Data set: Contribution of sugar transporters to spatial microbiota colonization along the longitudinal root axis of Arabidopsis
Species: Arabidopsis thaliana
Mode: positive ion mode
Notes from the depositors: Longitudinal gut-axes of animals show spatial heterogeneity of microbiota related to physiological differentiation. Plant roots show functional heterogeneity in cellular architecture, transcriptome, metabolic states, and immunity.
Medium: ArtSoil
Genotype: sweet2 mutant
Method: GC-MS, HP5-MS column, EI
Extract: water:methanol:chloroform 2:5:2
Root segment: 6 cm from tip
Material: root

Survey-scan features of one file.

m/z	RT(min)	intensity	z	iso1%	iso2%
133.0	15.63	5.1e4	-	-	-
285.2	15.63	3.4e4	1	25	9
69.1	15.63	3.3e4	-	-	-
269.2	15.63	3.2e4	1	25	27
116.0	15.63	2.6e4	-	-	-
95.1	15.63	2.1e4	-	-	-
187.1	15.63	2.0e4	-	-	-
185.1	15.63	2.0e4	1	17	-
97.1	15.63	2.0e4	-	-	-
159.0	15.63	1.8e4	1	18	7
98.1	15.63	1.8e4	-	-	-
243.1	15.63	1.8e4	1	25	12
81.1	15.63	1.7e4	-	-	-
143.0	15.63	1.6e4	-	-	-
259.1	15.94	2.1e4	1	23	11
159.0	16.00	2.4e4	1	17	4
258.1	16.00	7.3e4	1	21	6
73.1	16.00	4.7e4	-	-	-
243.1	16.00	2.0e4	1	23	9
218.1	16.05	1.8e4	-	-	-
217.1	16.10	4.3e4	-	-	-
361.2	16.10	2.9e4	1	37	21
204.1	16.10	1.7e4	-	-	-
73.1	16.24	5.9e4	1	11	-
318.1	16.24	5.2e4	-	-	-
191.1	16.24	4.8e4	1	18	9
319.1	16.24	2.3e4	-	-	-
305.1	16.25	1.0e5	1	28	15
217.1	16.25	9.2e4	1	22	9
265.1	16.25	2.4e4	1	26	16
204.1	16.25	1.9e4	-	-	-
319.1	16.44	1.9e4	1	28	15
333.1	16.97	2.0e4	1	33	15
357.2	16.99	3.2e4	1	33	10
73.1	17.05	3.0e5	1	11	-
129.0	17.05	2.3e5	1	14	-
75.0	17.05	2.2e5	1	7	7
69.1	17.05	4.4e4	-	-	-
83.1	17.05	3.0e4	-	-	-
257.2	17.05	2.9e4	1	22	8
116.0	17.05	2.9e4	-	-	-
185.1	17.05	2.8e4	1	18	-
95.1	17.05	2.6e4	-	-	-
81.1	17.05	2.2e4	-	-	-
111.1	17.05	1.8e4	-	-	-
134.0	17.05	1.8e4	-	-	-
171.1	17.05	1.7e4	1	18	-
341.3	17.06	7.7e5	1	27	7
117.0	17.06	5.8e5	1	10	4
132.0	17.06	3.3e5	-	-	-
145.1	17.06	2.3e5	1	14	-
356.3	17.06	1.0e5	1	29	9
131.0	17.06	8.4e4	-	-	-
201.1	17.06	8.4e4	1	19	6
133.1	17.06	7.4e4	-	-	-
313.2	17.06	4.8e4	1	27	-
297.3	17.06	4.4e4	1	24	-
97.1	17.06	2.9e4	-	-	-
187.1	17.06	2.7e4	-	-	-
159.1	17.06	2.4e4	1	16	9
98.1	17.06	2.4e4	-	-	-
143.0	17.06	2.2e4	-	-	-
71.1	17.06	1.8e4	-	-	-
67.1	17.06	1.7e4	-	-	-
227.0	17.09	4.0e4	1	21	-
243.1	17.09	2.4e4	1	26	17
191.1	17.09	1.7e4	1	21	21
299.1	17.10	5.0e4	1	26	15
315.1	17.10	3.0e4	1	26	26
211.0	17.10	2.8e4	1	16	-
242.1	17.12	3.2e4	-	-	-
156.0	17.12	2.1e4	-	-	-
414.2	17.12	9.5e4	1	36	16
333.1	17.20	1.8e4	-	-	-
315.1	17.82	1.8e4	1	26	13
73.1	17.91	5.4e4	1	10	-
299.1	17.92	4.8e4	1	27	14
387.2	17.92	3.6e4	1	34	24
247.1	17.92	1.8e4	1	25	11
217.1	17.92	1.8e4	-	-	-
204.1	19.01	5.0e4	1	22	11
73.1	19.01	2.6e4	-	-	-
355.1	19.13	2.3e4	1	38	25
281.0	19.13	2.0e4	1	27	19
221.1	19.13	1.8e4	-	-	-
361.2	19.96	4.6e6	1	35	17
217.1	19.96	1.5e6	1	23	11
73.1	19.96	9.0e5	1	9	10
437.2	19.96	7.9e5	1	39	21
271.1	19.96	5.8e5	1	24	11
147.1	19.96	5.7e5	1	16	13
169.1	19.96	4.4e5	1	15	8
451.3	19.96	3.3e5	1	41	23
243.1	19.96	3.2e5	1	23	28
103.1	19.96	3.1e5	1	10	5
129.0	19.96	2.9e5	1	14	20
319.2	19.96	2.8e5	-	-	-
191.1	19.96	2.2e5	1	18	9
331.2	19.96	1.4e5	1	34	25
204.1	19.96	1.3e5	-	-	-
